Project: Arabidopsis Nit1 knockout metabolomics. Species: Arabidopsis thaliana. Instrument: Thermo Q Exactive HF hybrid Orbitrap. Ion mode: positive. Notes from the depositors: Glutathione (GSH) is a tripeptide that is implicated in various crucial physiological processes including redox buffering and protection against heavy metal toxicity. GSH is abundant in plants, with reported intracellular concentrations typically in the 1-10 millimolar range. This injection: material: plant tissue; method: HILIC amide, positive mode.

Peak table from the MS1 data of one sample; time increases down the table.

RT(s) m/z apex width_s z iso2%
518 265.115 9.7e6 2 - -
518 116.034 7.6e7 3 1 -
518 74.024 1.1e7 3 - -
519 106.050 1.6e7 5 - -
520 148.060 2.0e9 2 1 1
520 151.079 3.5e7 3 1 -
521 84.044 1.3e8 3 1 -
521 102.055 7.4e7 3 1 -
521 286.092 7.5e7 3 1 2
521 124.039 1.1e7 3 1 -
523 176.103 6.1e8 4 1 1
523 146.064 3.1e7 7 - -
523 229.130 2.2e7 5 1 -
523 214.166 1.3e7 3 1 -
523 159.077 2.1e8 4 1 -
523 202.192 5.6e7 2 1 -
523 351.199 1.8e7 2 1 -
523 113.071 1.6e7 4 1 -
525 102.055 1.1e7 4 - -
525 291.130 1.1e7 3 1 -
525 100.076 1.0e7 4 - -
525 188.176 3.3e8 3 1 -
525 216.063 1.7e7 3 1 -
526 84.045 1.7e7 4 - -
527 170.093 4.7e7 3 1 -
527 146.064 3.0e7 36 - -
527 217.155 2.1e7 2 1 -
527 282.119 1.0e7 8 1 3
527 203.150 1.4e8 2 1 -
529 485.120 2.4e7 3 1 14
529 114.103 3.0e8 6 1 -
529 132.132 2.4e8 6 1 -
529 60.056 1.1e7 6 - -
529 131.129 4.1e9 4 1 -
529 132.126 5.8e7 4 1 -
529 72.081 2.6e7 4 1 -
529 178.036 1.1e7 4 - -
530 66.068 1.4e7 3 - -
531 324.247 1.3e7 7 - -
531 203.150 1.1e8 4 1 -
531 131.133 7.0e7 2 - -
531 131.136 2.2e7 4 - -
532 131.125 2.4e7 4 - -
537 308.091 3.3e7 3 1 3
538 132.126 1.4e7 3 - -
538 174.160 1.5e7 3 1 -
539 193.132 2.3e7 4 2 -
541 309.129 1.7e8 8 1 2
541 244.093 1.7e8 3 1 1
543 367.140 1.2e8 6 1 2
543 233.161 1.6e7 3 1 -
544 314.195 4.0e7 4 1 -
544 357.250 3.8e7 4 1 3
544 114.103 3.4e7 2 - -
544 260.197 3.7e7 3 1 -
545 179.129 4.5e7 4 2 -
545 137.064 3.7e7 3 1 2
545 88.039 2.9e7 2 1 -
545 114.103 2.4e7 2 - -
545 135.048 1.6e7 3 1 -
545 184.073 1.4e9 7 1 1
545 134.045 3.3e8 3 1 1
545 116.034 2.1e7 3 1 -
547 175.144 6.1e8 2 1 -
547 358.211 6.7e7 2 1 -
547 372.201 1.1e7 2 1 -
548 189.135 2.5e8 3 1 -
548 309.129 3.1e8 4 1 2
548 291.119 1.1e7 5 1 -
550 189.160 1.3e9 3 1 -
550 130.086 1.3e7 3 1 -
551 123.594 1.4e7 2 - -
551 246.181 1.1e8 2 1 1
552 295.114 8.4e7 6 1 2
552 310.114 6.6e7 7 1 2
552 174.076 4.4e7 3 1 1
552 268.103 2.0e7 5 1 2
552 277.103 1.1e7 6 - -
553 72.081 2.3e7 1 - -
553 72.081 4.6e7 2 1 -
553 261.145 2.9e7 3 1 -
554 72.081 6.2e7 2 1 -
554 89.107 5.2e7 3 1 -
555 161.129 3.6e7 3 1 -
556 147.077 1.3e7 9 1 -
557 156.077 2.8e8 6 1 -
557 110.071 2.3e7 2 1 -
558 164.074 7.8e8 4 1 5
558 102.055 2.7e8 4 1 -
558 110.071 1.8e7 4 - -
562 360.150 2.2e7 2 1 -
562 234.181 2.4e7 2 1 -
562 338.186 3.4e7 3 1 -
563 176.116 4.5e7 5 1 -
563 158.092 1.3e7 4 1 -
563 175.119 3.3e9 5 1 -
563 349.231 2.3e8 4 1 1
563 523.343 2.0e7 3 1 -
563 130.098 1.4e7 4 1 -
563 116.071 1.3e7 4 1 -
566 358.185 1.5e7 11 - -
567 522.203 2.0e7 2 1 4
570 147.113 2.3e8 3 1 -
570 130.086 6.3e7 3 1 -
570 164.074 5.4e7 6 - -
570 148.116 1.5e7 3 1 -
570 84.081 1.1e7 3 1 -
572 115.087 4.0e7 2 1 -
572 102.055 1.2e7 9 - -
573 133.097 2.7e8 3 1 -
573 116.071 1.8e8 3 1 1
573 134.101 1.5e7 3 1 -
573 164.074 3.7e7 3 - -
573 301.224 1.6e7 3 1 -
574 70.065 1.0e7 3 - -
577 293.182 2.4e8 6 1 1
577 326.127 1.5e7 8 1 4
578 131.129 3.4e7 2 - -
579 360.150 1.0e7 3 1 -
580 399.145 5.3e7 3 1 4
581 664.117 1.2e7 2 1 7
582 146.064 2.1e7 31 - -
582 318.130 9.9e6 8 - -
584 337.172 6.5e7 7 1 2
585 335.074 4.0e7 2 1 2
585 304.162 1.5e7 2 1 1
585 251.160 1.2e7 4 1 1
587 147.077 1.4e7 8 - -
588 271.069 1.4e7 5 - -
589 304.151 1.8e7 3 1 -
591 291.130 1.5e7 3 1 2
592 204.087 6.2e7 3 1 1
592 186.076 1.8e7 4 1 -
593 130.050 1.1e7 6 - -
595 485.162 3.7e7 3 1 4
596 263.088 1.3e8 11 1 1
596 130.050 1.3e7 7 1 -
599 147.077 1.5e7 11 - -
600 304.151 3.9e8 2 1 2
600 110.009 1.4e7 1 - -
601 151.035 2.0e8 3 1 14
601 152.036 2.0e7 3 1 8
601 160.181 1.4e7 2 1 -
602 110.009 9.5e7 3 1 16
602 128.019 6.2e7 3 1 16
602 265.016 4.0e7 2 1 27
602 242.000 2.2e7 2 1 29
602 82.537 1.4e7 2 1 -
602 94.045 1.4e7 2 - -
602 111.010 1.4e7 3 1 4
602 169.046 1.2e7 3 - -
602 223.989 1.1e7 2 1 27
602 202.997 1.6e7 3 1 14
604 146.165 2.6e8 2 - -
606 146.165 3.4e8 5 1 -
606 129.139 2.3e7 8 1 -
606 307.084 2.2e7 2 2 -
606 175.119 1.7e7 4 1 -
606 613.160 1.5e7 2 1 10
606 110.009 1.4e7 2 - -
606 304.151 1.2e7 3 1 -
606 184.074 1.0e7 11 1 -
613 151.035 1.1e7 6 - -
618 146.165 3.0e8 6 - -
618 125.986 4.5e7 6 1 1
618 84.960 2.5e7 4 1 1
618 167.013 2.3e7 6 1 -
620 146.064 1.8e7 6 - -
623 84.960 1.2e7 2 - -
626 146.165 1.9e8 3 - -
629 146.165 1.5e8 11 - -
629 125.986 1.2e7 11 - -
631 146.064 1.9e7 7 - -
633 146.064 1.7e7 5 - -
640 146.064 1.8e7 5 - -
645 146.165 8.1e7 12 - -
645 146.064 1.6e7 6 - -
653 146.064 1.8e7 6 - -
656 146.165 7.3e7 12 - -
668 146.165 4.1e7 6 - -
671 146.064 1.8e7 6 - -
683 146.165 2.6e7 6 - -
684 146.064 1.7e7 6 - -
693 146.064 1.7e7 9 - -
695 146.064 1.6e7 2 - -
696 146.064 1.6e7 4 - -
702 146.165 1.7e7 10 - -
704 146.064 1.7e7 10 - -
713 146.165 1.6e7 7 1 -
718 146.064 1.6e7 15 - -
728 146.064 1.4e7 9 - -
728 146.165 1.2e7 8 - -
732 146.165 1.2e7 4 - -
736 146.064 1.3e7 4 - -
742 146.064 1.3e7 33 - -
743 146.165 1.1e7 30 - -
772 146.064 1.0e7 13 - -
